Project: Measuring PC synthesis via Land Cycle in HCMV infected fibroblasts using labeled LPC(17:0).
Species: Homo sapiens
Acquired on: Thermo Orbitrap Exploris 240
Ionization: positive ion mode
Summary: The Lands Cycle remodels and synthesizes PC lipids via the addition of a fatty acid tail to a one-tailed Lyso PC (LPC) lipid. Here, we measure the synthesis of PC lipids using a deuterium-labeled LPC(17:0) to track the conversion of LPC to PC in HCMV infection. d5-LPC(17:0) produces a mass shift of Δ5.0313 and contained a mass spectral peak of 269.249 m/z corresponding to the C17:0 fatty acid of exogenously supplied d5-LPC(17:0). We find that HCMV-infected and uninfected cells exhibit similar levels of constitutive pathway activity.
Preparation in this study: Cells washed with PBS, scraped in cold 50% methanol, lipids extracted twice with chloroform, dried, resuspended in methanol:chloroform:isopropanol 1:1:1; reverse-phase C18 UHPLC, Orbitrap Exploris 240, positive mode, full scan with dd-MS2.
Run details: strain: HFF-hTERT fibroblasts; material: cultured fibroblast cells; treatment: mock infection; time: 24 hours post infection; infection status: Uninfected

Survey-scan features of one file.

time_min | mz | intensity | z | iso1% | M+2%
20.47 | 401.1845 | 6.4e4 | - | - | -
20.50 | 467.1652 | 1.0e5 | - | - | -
20.53 | 514.3949 | 8.7e4 | - | - | -
20.57 | 617.4661 | 6.4e4 | - | - | -
20.65 | 878.8166 | 7.1e4 | - | - | -
20.69 | 905.8349 | 6.2e4 | - | - | -
20.72 | 312.3260 | 6.9e4 | - | - | -
20.73 | 357.3183 | 9.1e4 | - | - | -
20.73 | 535.1526 | 7.1e4 | - | - | -
20.76 | 410.3476 | 8.3e4 | - | - | -
20.88 | 772.2729 | 5.4e4 | - | - | -
20.90 | 838.7844 | 5.2e4 | - | - | -
21.05 | 676.5562 | 6.2e4 | - | - | -
21.12 | 544.4571 | 5.1e4 | - | - | -
21.13 | 358.3679 | 1.0e5 | - | - | -
21.13 | 364.1600 | 4.9e4 | - | - | -
21.15 | 558.4210 | 1.0e5 | - | - | -
21.17 | 904.8312 | 6.5e4 | - | - | -
21.19 | 454.3738 | 1.1e5 | - | - | -
21.20 | 685.4350 | 6.1e4 | 1 | 37 | -
21.27 | 494.4113 | 1.3e5 | - | - | -
21.36 | 429.0887 | 5.5e4 | - | - | -
21.42 | 516.3318 | 9.9e4 | - | - | -
21.42 | 420.3448 | 7.2e4 | - | - | -
21.42 | 989.9287 | 4.9e4 | - | - | -
21.43 | 521.7724 | 5.0e4 | - | - | -
21.45 | 593.4659 | 5.0e4 | - | - | -
21.50 | 470.3686 | 7.8e4 | - | - | -
21.53 | 648.5251 | 9.7e4 | - | - | -
21.54 | 904.8313 | 6.0e4 | - | - | -
21.61 | 878.8158 | 6.5e4 | - | - | -
21.65 | 258.2701 | 8.5e4 | - | - | -
21.65 | 878.8151 | 5.6e4 | - | - | -
21.69 | 904.8318 | 5.7e4 | - | - | -
21.69 | 719.5341 | 5.5e4 | - | - | -
21.72 | 513.8425 | 1.0e5 | - | - | -
21.73 | 573.4916 | 5.0e4 | - | - | -
21.73 | 482.4284 | 4.9e4 | - | - | -
21.75 | 602.4472 | 9.3e4 | - | - | -
21.78 | 660.4890 | 1.3e5 | 1 | 48 | -
21.78 | 536.4001 | 1.3e5 | - | - | -
21.79 | 764.5733 | 3.6e5 | - | - | -
21.79 | 616.4627 | 1.9e5 | - | - | -
21.79 | 630.4784 | 1.6e5 | - | - | -
21.79 | 751.5610 | 9.8e4 | - | - | -
21.79 | 718.5305 | 9.8e4 | - | - | -
21.79 | 748.5413 | 5.5e4 | - | - | -
21.80 | 306.2766 | 1.5e5 | - | - | -
21.80 | 704.5150 | 1.0e5 | 1 | 46 | -
21.80 | 585.4838 | 7.6e4 | - | - | -
21.82 | 462.2657 | 2.4e5 | - | - | -
21.82 | 542.4262 | 1.7e5 | - | - | -
21.82 | 363.1566 | 1.5e5 | - | - | -
21.82 | 295.9565 | 1.4e5 | - | - | -
21.82 | 674.5043 | 1.4e5 | - | - | -
21.82 | 435.3217 | 1.3e5 | - | - | -
21.82 | 520.3329 | 1.1e5 | - | - | -
21.82 | 613.5149 | 8.5e4 | 1 | 45 | -
21.82 | 546.3597 | 8.0e4 | - | - | -
21.82 | 209.2012 | 7.9e4 | - | - | -
21.82 | 641.5457 | 7.4e4 | - | - | -
21.82 | 379.0137 | 7.0e4 | - | - | -
21.82 | 445.2697 | 6.7e4 | - | - | -
21.82 | 557.4523 | 6.3e4 | - | - | -
21.82 | 505.3272 | 5.8e4 | - | - | -
21.82 | 476.3065 | 5.3e4 | - | - | -
21.82 | 469.2958 | 5.2e4 | - | - | -
21.83 | 786.6001 | 4.9e5 | 1 | 49 | -
21.83 | 788.6164 | 3.4e5 | 1 | 52 | -
21.83 | 750.5577 | 1.7e5 | - | - | -
21.83 | 734.5693 | 1.5e5 | - | - | -
21.83 | 564.3590 | 1.5e5 | - | - | -
21.83 | 415.1517 | 1.1e5 | - | - | -
21.83 | 446.2902 | 8.1e4 | - | - | -
21.83 | 876.5304 | 7.8e4 | - | - | -
21.83 | 920.5563 | 7.5e4 | 1 | 41 | -
21.83 | 580.4057 | 6.8e4 | - | - | -
21.83 | 964.5826 | 6.4e4 | - | - | -
21.83 | 491.3090 | 6.0e4 | - | - | -
21.83 | 639.8991 | 5.6e4 | - | - | -
21.83 | 690.4992 | 5.2e4 | - | - | -
21.84 | 445.2333 | 2.1e5 | 1 | 26 | -
21.84 | 608.3852 | 1.4e5 | - | - | -
21.84 | 587.3664 | 1.1e5 | 2 | 51 | -
21.84 | 652.4114 | 8.4e4 | - | - | -
21.84 | 565.3533 | 7.2e4 | 2 | 59 | -
21.86 | 310.0085 | 8.3e4 | - | - | -
21.86 | 609.3795 | 6.8e4 | - | - | -
21.87 | 607.4335 | 1.7e5 | 1 | 40 | -
21.87 | 397.1412 | 1.2e5 | 1 | 19 | -
21.87 | 635.4648 | 1.0e5 | - | - | -
21.87 | 487.1883 | 5.9e4 | - | - | -
21.87 | 696.4374 | 5.6e4 | - | - | -
21.87 | 425.1362 | 5.5e4 | - | - | -
21.89 | 579.4022 | 1.8e5 | - | - | -
21.89 | 505.1989 | 7.9e4 | - | - | -
21.89 | 663.4960 | 6.2e4 | 1 | 40 | -
21.90 | 497.3818 | 9.0e4 | - | - | -
21.90 | 631.3926 | 6.0e4 | 2 | 60 | -
21.90 | 579.3616 | 5.4e4 | - | - | -
21.91 | 429.2403 | 1.5e5 | - | - | -
21.91 | 551.3709 | 1.1e5 | 1 | 39 | -
21.91 | 439.1883 | 7.9e4 | 1 | 33 | -
21.91 | 511.3975 | 4.8e4 | - | - | -
21.93 | 226.9515 | 3.2e5 | - | - | -
21.93 | 634.8762 | 1.4e5 | - | - | -
21.93 | 692.8347 | 8.3e4 | - | - | -
21.93 | 420.8850 | 6.4e4 | - | - | -
21.93 | 447.9040 | 5.6e4 | - | - | -
21.93 | 488.8724 | 5.5e4 | - | - | -
21.94 | 278.2453 | 2.1e5 | - | - | -
21.94 | 770.8505 | 1.4e5 | 1 | 13 | -
21.94 | 838.8376 | 1.1e5 | - | - | -
21.94 | 288.9219 | 9.9e4 | - | - | -
21.94 | 624.8475 | 5.7e4 | - | - | -
21.94 | 719.8537 | 5.0e4 | - | - | -
21.95 | 498.9014 | 2.0e5 | - | - | -
21.95 | 702.8635 | 1.8e5 | - | - | -
21.95 | 566.8888 | 1.7e5 | 1 | 11 | -
21.95 | 608.8771 | 5.9e4 | - | - | -
21.97 | 430.9139 | 3.0e5 | 1 | 8 | -
21.97 | 760.8217 | 6.6e4 | - | - | -
21.97 | 556.8598 | 5.6e4 | - | - | -
21.98 | 362.9263 | 9.6e4 | - | - | -
22.00 | 379.1307 | 1.8e5 | 1 | 28 | -
22.01 | 446.8879 | 5.3e4 | - | - | -
22.17 | 790.5593 | 5.9e4 | 1 | 64 | -
22.31 | 513.8429 | 1.3e5 | - | - | -
22.46 | 209.1172 | 1.4e5 | - | - | -
22.50 | 513.8429 | 1.2e5 | - | - | -
22.58 | 209.1172 | 1.3e5 | - | - | -
23.56 | 282.9049 | 6.1e4 | - | - | -
23.59 | 214.9176 | 7.4e4 | - | - | -
23.60 | 350.8924 | 6.6e4 | - | - | -
23.75 | 209.1172 | 8.2e4 | - | - | -
24.31 | 209.1172 | 7.7e4 | - | - | -
24.53 | 371.1012 | 1.2e5 | - | - | -
25.33 | 209.1172 | 8.6e4 | - | - | -
26.37 | 209.1171 | 1.5e5 | - | - | -
26.45 | 274.2739 | 1.3e5 | 1 | 22 | -
26.48 | 295.1902 | 5.6e4 | - | - | -
26.49 | 484.2691 | 2.8e5 | 1 | 34 | -
26.49 | 490.2280 | 8.4e4 | - | - | -
26.51 | 221.1172 | 9.8e4 | - | - | -
26.53 | 235.1692 | 1.7e5 | - | - | -
26.55 | 725.3654 | 7.9e4 | 1 | 40 | -
26.55 | 558.4210 | 6.6e4 | - | - | -
26.55 | 573.4400 | 6.3e4 | - | - | -
26.55 | 660.3526 | 5.1e4 | - | - | -
26.56 | 277.1797 | 8.8e4 | - | - | -
26.56 | 302.3052 | 7.8e4 | - | - | -
26.57 | 358.2012 | 5.9e5 | 1 | 23 | -
26.57 | 720.4100 | 6.3e4 | 1 | 44 | -
26.57 | 602.4471 | 5.7e4 | 1 | 39 | -
26.57 | 309.2060 | 5.3e4 | - | - | -
26.57 | 892.5401 | 5.1e4 | - | - | -
26.59 | 418.2587 | 3.7e5 | 1 | 23 | -
26.59 | 478.3162 | 3.3e5 | 1 | 35 | 6
26.59 | 209.1172 | 3.2e5 | 1 | 15 | -
26.59 | 423.2142 | 3.1e5 | 1 | 26 | -
26.59 | 453.2247 | 8.0e4 | 1 | 28 | -
26.59 | 514.3948 | 6.5e4 | - | - | -
26.59 | 448.2693 | 6.3e4 | - | - | -
26.59 | 223.0636 | 5.9e4 | - | - | -
26.59 | 936.5660 | 5.5e4 | 1 | 38 | -
26.59 | 705.5184 | 5.0e4 | - | - | -
26.60 | 466.2587 | 2.4e5 | 1 | 31 | -
26.60 | 483.2715 | 2.0e5 | - | - | -
26.60 | 251.1641 | 1.0e5 | - | - | -
26.60 | 440.3581 | 8.2e4 | - | - | -
26.60 | 327.0779 | 6.8e4 | - | - | -
26.60 | 470.3687 | 5.9e4 | - | - | -
26.61 | 660.4888 | 1.3e5 | 1 | 41 | -
26.61 | 562.4100 | 6.6e4 | - | - | -
26.61 | 848.5141 | 6.5e4 | 1 | 53 | -
26.61 | 804.4883 | 6.2e4 | 1 | 60 | -
26.63 | 209.1172 | 3.2e5 | - | - | -
26.63 | 526.3162 | 1.9e5 | 1 | 37 | -
26.63 | 704.5147 | 9.0e4 | - | - | -
26.63 | 550.3525 | 6.1e4 | 1 | 41 | -
26.63 | 996.6030 | 5.4e4 | - | - | -
26.64 | 572.4365 | 1.8e5 | - | - | -
26.64 | 616.4626 | 1.5e5 | 1 | 36 | -
26.64 | 471.2140 | 1.2e5 | 1 | 43 | -
26.64 | 642.3421 | 1.1e5 | 1 | 57 | -
26.64 | 484.3843 | 1.1e5 | 1 | 34 | -
26.64 | 531.2715 | 9.3e4 | 1 | 47 | -
26.64 | 299.0616 | 8.6e4 | - | - | -
26.64 | 371.1627 | 7.8e4 | - | - | -
26.64 | 700.2515 | 5.3e4 | 1 | 62 | -
26.64 | 722.5044 | 5.0e4 | - | - | -
26.66 | 528.4105 | 1.6e5 | 1 | 31 | -
26.66 | 399.2506 | 1.3e5 | 1 | 24 | -
26.66 | 574.3161 | 9.4e4 | - | - | -
26.66 | 718.5303 | 8.6e4 | 1 | 40 | -
26.66 | 760.4622 | 6.9e4 | 1 | 45 | -
26.66 | 610.4098 | 5.3e4 | 1 | 37 | -
26.66 | 484.2754 | 5.2e4 | - | - | -
26.66 | 661.4104 | 4.8e4 | - | - | -
26.67 | 630.4782 | 1.6e5 | 1 | 38 | -
26.67 | 674.5043 | 1.5e5 | 1 | 41 | -
26.67 | 702.3994 | 1.4e5 | 1 | 58 | -
26.67 | 600.4679 | 7.1e4 | - | - | -
26.67 | 615.4867 | 4.9e4 | - | - | -
26.68 | 414.2638 | 7.5e4 | - | - | -
26.68 | 330.3365 | 6.9e4 | - | - | -
26.68 | 672.4102 | 5.7e4 | - | - | -
26.68 | 228.2321 | 5.6e4 | - | - | -
26.68 | 385.1784 | 5.0e4 | - | - | -
26.68 | 688.5196 | 4.9e4 | - | - | -
26.70 | 542.4261 | 1.8e5 | 1 | 31 | -
26.70 | 410.3476 | 9.9e4 | - | - | -
26.70 | 396.3319 | 7.1e4 | - | - | -
26.70 | 767.4120 | 6.0e4 | 1 | 50 | -
26.70 | 678.4780 | 5.3e4 | - | - | -
26.71 | 586.4522 | 1.7e5 | 1 | 31 | -
26.71 | 403.2326 | 1.1e5 | - | - | -
26.71 | 512.4156 | 7.6e4 | - | - | -
26.71 | 762.4565 | 7.0e4 | 1 | 60 | -
26.71 | 707.3546 | 6.1e4 | 1 | 56 | -
26.71 | 644.4939 | 5.8e4 | - | - | -
26.71 | 476.3004 | 5.5e4 | - | - | -
26.72 | 498.3999 | 1.4e5 | - | - | -
26.72 | 258.2701 | 1.0e5 | - | - | -
26.72 | 908.5503 | 7.1e4 | 1 | 76 | -
26.72 | 952.5770 | 5.3e4 | 1 | 58 | -
26.74 | 614.4833 | 1.5e5 | - | - | -
26.74 | 363.1719 | 6.2e4 | - | - | -
26.74 | 349.2948 | 5.5e4 | - | - | -
26.75 | 556.4416 | 1.2e5 | - | - | -
26.75 | 454.3737 | 1.1e5 | 1 | 25 | -
26.75 | 355.0698 | 8.7e4 | - | - | -
26.75 | 335.2791 | 6.3e4 | - | - | -
26.75 | 419.2345 | 5.7e4 | - | - | -
26.75 | 430.2587 | 5.6e4 | - | - | -
26.75 | 366.3213 | 4.8e4 | - | - | -
26.77 | 658.5096 | 1.1e5 | 1 | 41 | -
26.77 | 492.3236 | 9.1e4 | 1 | 24 | -
26.77 | 702.5356 | 7.1e4 | - | - | -
26.77 | 504.3528 | 7.1e4 | - | - | -
26.78 | 251.0467 | 1.3e5 | - | - | -
26.78 | 425.2145 | 1.2e5 | - | - | -
26.78 | 864.5241 | 6.2e4 | 1 | 70 | -
26.78 | 671.5311 | 5.6e4 | - | - | -
26.78 | 394.3527 | 5.5e4 | - | - | -
26.78 | 576.4174 | 5.4e4 | - | - | -
26.79 | 500.3944 | 2.7e5 | 1 | 27 | -
26.79 | 475.2970 | 2.0e5 | - | - | -
26.79 | 358.3679 | 1.7e5 | 1 | 28 | -
26.79 | 497.2789 | 1.2e5 | 1 | 32 | -
26.79 | 437.2726 | 9.6e4 | - | - | -
26.79 | 628.4990 | 9.2e4 | - | - | -
26.79 | 519.2610 | 8.8e4 | - | - | -
26.79 | 716.5511 | 6.3e4 | - | - | -
26.79 | 468.3893 | 6.1e4 | - | - | -
26.82 | 570.4573 | 1.9e5 | 1 | 35 | -
26.82 | 672.5250 | 7.9e4 | - | - | -
26.82 | 625.2362 | 7.3e4 | 1 | 55 | -
26.83 | 430.3891 | 6.6e4 | - | - | -
26.85 | 526.4312 | 1.7e5 | 1 | 29 | -
26.85 | 482.4050 | 1.5e5 | 1 | 29 | -
26.86 | 438.3788 | 1.1e5 | 1 | 28 | -
26.89 | 584.4729 | 1.4e5 | 1 | 36 | -
26.92 | 377.2152 | 1.1e5 | - | - | -
26.92 | 540.4468 | 1.0e5 | 1 | 41 | -
26.92 | 420.3319 | 5.3e4 | - | - | -
26.93 | 520.3631 | 6.7e4 | 1 | 45 | -
26.93 | 512.5229 | 5.9e4 | - | - | -
26.93 | 402.2083 | 5.7e4 | - | - | -
26.94 | 622.5148 | 9.7e4 | 1 | 40 | -
26.94 | 496.4207 | 9.6e4 | - | - | -
26.96 | 502.3526 | 9.0e4 | - | - | -
26.96 | 396.3471 | 7.9e4 | - | - | -
26.96 | 628.1942 | 6.6e4 | 1 | 59 | -
26.96 | 225.1961 | 5.0e4 | - | - | -
26.96 | 642.5147 | 4.9e4 | - | - | -
26.99 | 282.2791 | 1.2e5 | - | - | -
27.00 | 278.2453 | 4.9e5 | 1 | 21 | -
27.00 | 511.5196 | 1.5e5 | - | - | -
27.00 | 395.2258 | 9.9e4 | - | - | -
27.00 | 452.3945 | 9.4e4 | - | - | -
27.01 | 313.2736 | 1.9e5 | - | - | -
27.01 | 270.2790 | 7.9e4 | - | - | -
27.01 | 372.3472 | 7.8e4 | - | - | -
27.01 | 377.1959 | 5.0e4 | - | - | -
27.03 | 539.5509 | 1.1e5 | 1 | 37 | -
27.03 | 257.2608 | 8.5e4 | - | - | -
27.04 | 398.3629 | 4.3e5 | 1 | 29 | -
27.04 | 286.3014 | 1.3e5 | - | - | -
27.05 | 353.2661 | 2.4e5 | 1 | 21 | -
27.07 | 380.3522 | 1.3e5 | - | - | -
27.07 | 420.3447 | 1.2e5 | 1 | 36 | -
27.10 | 469.2195 | 6.2e4 | - | - | -
27.12 | 279.0932 | 7.9e4 | - | - | -
27.14 | 702.2130 | 1.3e5 | 1 | 47 | -
27.15 | 376.2118 | 3.9e5 | - | - | -
27.15 | 209.1172 | 2.8e5 | - | - | -
27.15 | 404.2068 | 1.3e5 | - | - | -
27.15 | 419.2428 | 7.3e4 | - | - | -
27.16 | 483.3468 | 1.6e5 | 1 | 42 | -
27.16 | 363.1566 | 7.9e4 | - | - | -
27.20 | 381.2975 | 4.1e5 | 1 | 20 | -
27.20 | 359.3155 | 1.6e5 | 1 | 25 | -
27.20 | 437.3236 | 7.0e4 | - | - | -
27.22 | 306.2766 | 5.6e5 | 1 | 19 | -
27.22 | 790.5583 | 7.8e4 | - | - | -
27.23 | 363.2529 | 4.9e4 | - | - | -
27.23 | 460.3056 | 4.9e4 | - | - | -
27.25 | 341.3049 | 2.4e5 | 1 | 25 | -
27.25 | 397.3311 | 1.3e5 | - | - | -
27.25 | 567.5820 | 1.1e5 | 1 | 49 | -
27.25 | 425.1742 | 7.1e4 | - | - | -
27.25 | 670.5977 | 5.7e4 | - | - | -
27.25 | 559.4761 | 5.1e4 | - | - | -
27.26 | 760.5844 | 8.1e4 | - | - | -
27.26 | 409.1621 | 5.7e4 | - | - | -
27.27 | 436.2693 | 3.0e5 | - | - | -
27.27 | 310.3103 | 7.1e4 | - | - | -
27.29 | 397.2916 | 6.4e4 | - | - | -
27.33 | 776.2313 | 9.9e4 | 1 | 60 | 46
27.33 | 834.2372 | 8.9e4 | - | - | -
27.37 | 336.3260 | 5.7e4 | - | - | -
27.38 | 381.1672 | 1.8e5 | - | - | -
27.38 | 568.3631 | 8.2e4 | - | - | -
27.38 | 464.2642 | 6.3e4 | - | - | -
27.40 | 422.2173 | 7.2e4 | - | - | -
27.40 | 427.1726 | 7.1e4 | - | - | -
27.41 | 441.2247 | 3.4e5 | 1 | 29 | -
27.41 | 400.1812 | 1.1e5 | - | - | -
27.42 | 393.2910 | 2.4e5 | - | - | -
27.42 | 490.3890 | 1.9e5 | - | - | -
27.42 | 415.2731 | 1.2e5 | - | - | -
27.42 | 642.5664 | 8.1e4 | 1 | 49 | -
27.42 | 791.5617 | 5.7e4 | - | - | -
27.42 | 474.3788 | 5.2e4 | - | - | -
27.44 | 798.5869 | 8.6e4 | 1 | 57 | -
27.44 | 465.3766 | 7.5e4 | - | - | -
27.44 | 436.3250 | 4.9e4 | - | - | -
27.46 | 261.1484 | 8.0e4 | - | - | -
27.46 | 465.3550 | 6.0e4 | - | - | -
27.46 | 531.4449 | 4.9e4 | - | - | -
27.48 | 450.3577 | 6.0e5 | 1 | 27 | 6
27.48 | 279.1590 | 5.4e5 | 1 | 16 | -
27.48 | 803.5422 | 3.5e5 | 1 | 49 | 13
27.48 | 464.3733 | 2.9e5 | - | - | -
27.48 | 429.2401 | 2.1e5 | 1 | 26 | -
27.48 | 371.3156 | 2.1e5 | 1 | 32 | -
27.48 | 435.3217 | 1.8e5 | - | - | -
27.48 | 472.4358 | 1.0e5 | 1 | 20 | -
27.48 | 491.3922 | 7.9e4 | - | - | -
27.48 | 393.2975 | 5.5e4 | - | - | -
27.49 | 394.2224 | 4.1e5 | - | - | -
27.49 | 209.1172 | 2.9e5 | - | - | -
27.49 | 312.3260 | 2.8e5 | 1 | 23 | -
27.49 | 558.4726 | 1.4e5 | - | - | -
27.49 | 425.3624 | 8.2e4 | 1 | 31 | -
27.51 | 489.2246 | 2.2e5 | - | - | -
27.52 | 906.2579 | 6.2e4 | 1 | 62 | -
27.53 | 399.1778 | 4.6e5 | - | - | -
27.53 | 420.2188 | 5.8e4 | - | - | -
27.55 | 934.6386 | 1.2e5 | 1 | 62 | -
27.55 | 321.3150 | 9.5e4 | - | - | -
27.55 | 850.2497 | 7.7e4 | 1 | 74 | -
27.56 | 360.3236 | 2.8e5 | 1 | 19 | -
27.56 | 439.4622 | 1.1e5 | 1 | 31 | -
27.56 | 546.4879 | 6.5e4 | 1 | 51 | -
27.56 | 590.4335 | 5.5e4 | - | - | -
27.57 | 563.4280 | 5.9e4 | 1 | 44 | -
27.59 | 489.3128 | 2.8e5 | 1 | 35 | 7
27.63 | 530.4415 | 1.2e5 | - | - | -
27.63 | 614.5352 | 1.0e5 | 1 | 37 | -
27.64 | 506.4204 | 5.5e4 | 1 | 38 | -
27.67 | 535.3968 | 6.8e4 | 1 | 50 | -
27.70 | 366.3730 | 3.2e5 | 1 | 27 | 5
27.70 | 520.4361 | 2.1e5 | 1 | 31 | -
27.71 | 419.3157 | 4.0e5 | 1 | 26 | 5
27.71 | 441.2976 | 2.1e5 | - | - | -
27.75 | 586.5041 | 2.2e5 | 1 | 36 | 9
27.75 | 369.2999 | 1.7e5 | 1 | 25 | -
27.75 | 442.3010 | 5.9e4 | - | - | -
27.75 | 572.4885 | 5.1e4 | 1 | 28 | -
27.77 | 502.4103 | 5.2e5 | 1 | 32 | 4
27.77 | 341.2685 | 1.1e5 | 1 | 25 | -
27.79 | 507.3656 | 2.4e5 | 1 | 31 | 5
27.82 | 513.8428 | 2.0e5 | - | - | -
